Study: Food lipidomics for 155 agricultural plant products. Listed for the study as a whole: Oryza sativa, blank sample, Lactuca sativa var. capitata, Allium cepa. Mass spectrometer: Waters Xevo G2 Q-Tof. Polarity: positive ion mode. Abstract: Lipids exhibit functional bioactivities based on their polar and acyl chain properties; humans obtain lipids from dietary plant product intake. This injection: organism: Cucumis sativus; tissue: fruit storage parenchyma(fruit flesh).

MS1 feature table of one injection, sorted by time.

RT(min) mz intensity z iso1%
1.20 277.215 2.0e3 - -
1.21 275.196 1.6e3 1 26
1.22 293.211 1.6e3 - -
1.23 275.201 2.0e3 - -
1.29 205.087 1.6e3 - -
1.31 317.286 1.9e3 - -
1.31 149.024 5.5e3 1 12
1.32 279.159 2.5e3 1 24
1.33 316.284 8.3e3 - -
1.38 298.273 1.4e3 - -
1.43 518.324 4.2e3 1 28
1.53 277.215 2.4e3 - -
1.53 318.302 1.9e3 - -
1.53 295.224 1.8e3 1 13
1.54 532.349 2.1e3 - -
1.55 353.269 3.3e3 - -
1.55 318.299 2.0e3 1 25
1.62 520.339 5.0e3 1 28
1.63 521.342 1.8e3 - -
1.67 343.303 2.2e3 - -
1.69 342.300 1.0e4 - -
1.80 534.366 2.1e3 - -
1.82 534.359 2.0e3 1 27
1.82 518.340 1.8e3 - -
1.83 492.315 1.9e4 1 28
1.83 504.323 1.2e4 1 34
1.83 487.295 5.8e3 1 27
1.83 285.133 4.5e3 - -
1.83 457.278 3.6e3 - -
1.83 546.366 3.1e3 1 52
1.83 545.352 3.0e3 - -
1.84 545.347 3.0e3 - -
1.84 532.357 1.6e3 - -
1.84 497.271 1.5e3 1 34
1.88 470.383 2.8e3 1 35
1.92 344.314 2.4e3 - -
1.93 496.339 7.3e3 1 22
1.95 454.292 2.1e3 1 28
2.00 353.268 5.0e4 1 21
2.00 261.222 1.6e4 1 20
2.00 370.295 1.2e4 1 25
2.00 375.251 1.2e4 1 15
2.00 335.259 5.2e3 - -
2.00 243.211 4.2e3 1 21
2.00 376.253 3.5e3 1 6
2.03 506.330 1.2e4 1 26
2.03 471.296 2.6e3 1 12
2.03 511.293 1.6e3 - -
2.18 383.315 8.9e3 - -
2.19 566.382 1.5e5 1 32
2.19 512.332 1.9e3 1 28
2.29 263.238 1.5e4 1 16
2.29 355.284 1.4e4 1 24
2.29 377.266 9.2e3 - -
2.29 337.276 7.0e3 1 19
2.29 372.312 6.8e3 1 28
2.29 245.227 4.3e3 - -
2.31 315.253 4.5e4 1 23
2.31 241.181 4.1e3 - -
2.38 520.349 2.5e3 1 28
2.38 256.265 3.0e3 1 23
2.41 387.133 2.5e3 - -
2.41 147.934 1.4e3 - -
2.41 826.522 2.0e3 - -
2.42 385.131 2.1e3 - -
2.42 524.370 2.1e3 - -
2.43 784.478 2.2e3 - -
2.44 524.373 1.7e3 - -
2.45 601.426 3.3e3 - -
2.51 331.285 1.4e4 1 23
2.51 313.273 9.8e3 1 20
2.51 353.267 6.9e3 1 19
2.51 748.471 1.7e3 1 42
2.53 583.418 3.2e3 - -
2.57 600.418 2.9e4 - -
2.57 601.422 1.9e4 1 28
2.60 828.542 1.6e3 1 51
2.64 786.491 2.4e3 1 59
2.68 282.223 5.0e3 - -
2.68 607.291 2.1e3 - -
2.72 228.197 4.5e3 1 20
2.72 584.419 1.6e3 - -
2.73 601.424 3.0e4 1 40
2.73 600.418 2.2e4 - -
2.73 583.417 2.1e3 - -
2.78 804.537 1.6e3 1 52
2.78 810.529 2.2e3 - -
2.79 804.543 2.0e3 1 41
2.80 762.491 5.4e3 1 36
2.81 284.296 4.3e3 1 29
2.81 427.359 1.5e3 - -
2.81 427.351 1.6e3 - -
2.84 190.959 1.4e3 - -
2.87 228.197 4.8e3 1 16
2.87 244.191 1.4e3 - -
2.90 602.428 2.6e3 1 23
2.90 433.799 1.8e3 1 20
2.91 806.532 6.3e3 1 53
2.91 848.577 5.5e3 1 50
2.91 730.466 2.0e3 1 55
2.93 808.544 1.5e3 - -
2.94 428.361 1.9e3 - -
2.95 425.801 1.3e3 - -
2.95 427.357 4.9e3 - -
2.95 796.546 2.5e3 1 59
2.96 813.512 1.5e3 - -
2.96 813.537 2.7e3 - -
2.96 341.305 2.0e3 - -
2.96 829.503 1.4e3 1 62
2.97 812.541 4.4e3 1 52
2.97 359.316 3.8e3 1 23
2.97 824.551 3.5e3 1 43
2.97 825.547 1.5e3 1 43
2.97 381.297 2.3e3 1 19
2.98 341.300 1.5e3 1 35
2.99 590.442 3.3e3 1 41
2.99 595.396 3.1e3 1 33
2.99 573.418 1.8e3 - -
2.99 393.350 1.6e3 - -
3.01 590.436 3.3e3 1 41
3.01 794.532 3.1e3 - -
3.01 573.409 1.9e3 1 34
3.01 429.371 5.0e3 1 30
3.02 411.362 1.6e3 1 34
3.02 427.350 1.5e3 - -
3.05 600.415 1.4e4 1 60
3.06 851.593 1.7e3 - -
3.10 808.545 3.7e3 - -
3.12 209.081 1.8e3 - -
3.13 391.283 3.5e4 1 28
3.13 149.024 9.6e3 1 7
3.13 167.035 4.6e3 - -
3.13 279.159 4.3e3 - -
3.13 450.356 3.5e3 - -
3.13 788.539 3.3e3 1 53
3.13 436.340 2.4e3 1 24
3.13 809.548 1.5e3 1 35
3.13 814.558 1.5e3 1 38
3.15 592.455 2.8e4 1 36
3.15 395.366 1.5e4 1 29
3.15 575.428 1.5e4 1 32
3.15 584.419 1.3e4 - -
3.15 585.425 1.3e4 1 33
3.15 736.486 8.5e3 - -
3.15 567.417 5.0e3 1 38
3.15 597.410 3.7e3 1 37
3.15 413.374 3.1e3 - -
3.15 1171.836 2.5e3 1 76
3.15 755.515 1.9e3 1 38
3.15 586.411 1.7e3 - -
3.15 798.577 1.5e3 - -
3.19 424.792 1.4e3 - -
3.20 371.314 3.2e3 1 15
3.20 797.553 1.8e3 1 67
3.20 797.544 2.6e3 1 47
3.22 856.519 1.1e4 1 50
3.22 826.591 4.2e3 1 51
3.22 430.796 1.8e3 - -
3.23 784.546 9.2e3 1 51
3.23 796.545 4.5e3 - -
3.23 580.454 3.2e3 - -
3.23 430.802 1.9e3 2 60
3.23 409.777 1.5e3 - -
3.23 855.500 1.7e3 - -
3.23 422.805 1.5e3 2 75
3.23 401.778 1.4e3 - -
3.24 872.526 3.8e3 - -
3.26 255.211 2.6e3 - -
3.26 779.523 1.4e3 1 32
3.28 592.455 2.8e4 1 40
3.28 575.429 1.4e4 1 42
3.28 395.366 9.9e3 1 22
3.28 597.411 3.9e3 1 41
3.28 1171.841 3.1e3 1 64
3.28 1167.889 1.8e3 - -
3.31 147.931 1.5e3 - -
3.33 790.562 1.6e3 - -
3.34 738.506 2.3e4 1 44
3.34 606.473 3.6e3 1 41
3.34 409.383 3.3e3 - -
3.35 338.340 3.9e4 1 22
3.35 577.445 2.6e4 1 37
3.35 599.430 3.2e3 - -
3.35 850.596 3.0e3 - -
3.35 809.540 1.7e3 - -
3.35 425.800 1.6e3 2 36
3.38 594.471 5.1e4 1 41
3.38 397.382 2.2e4 1 33
3.38 1170.916 4.9e3 1 87
3.38 772.548 3.6e3 1 54
3.38 585.426 3.5e3 1 40
3.38 755.521 3.2e3 - -
3.38 1175.879 2.7e3 - -
3.38 415.390 2.0e3 - -
3.38 810.566 1.6e3 1 37
3.38 710.481 1.6e3 - -
3.38 806.538 1.5e3 - -
3.41 874.546 7.7e3 1 56
3.41 858.534 4.8e3 - -
3.41 857.517 4.0e3 - -
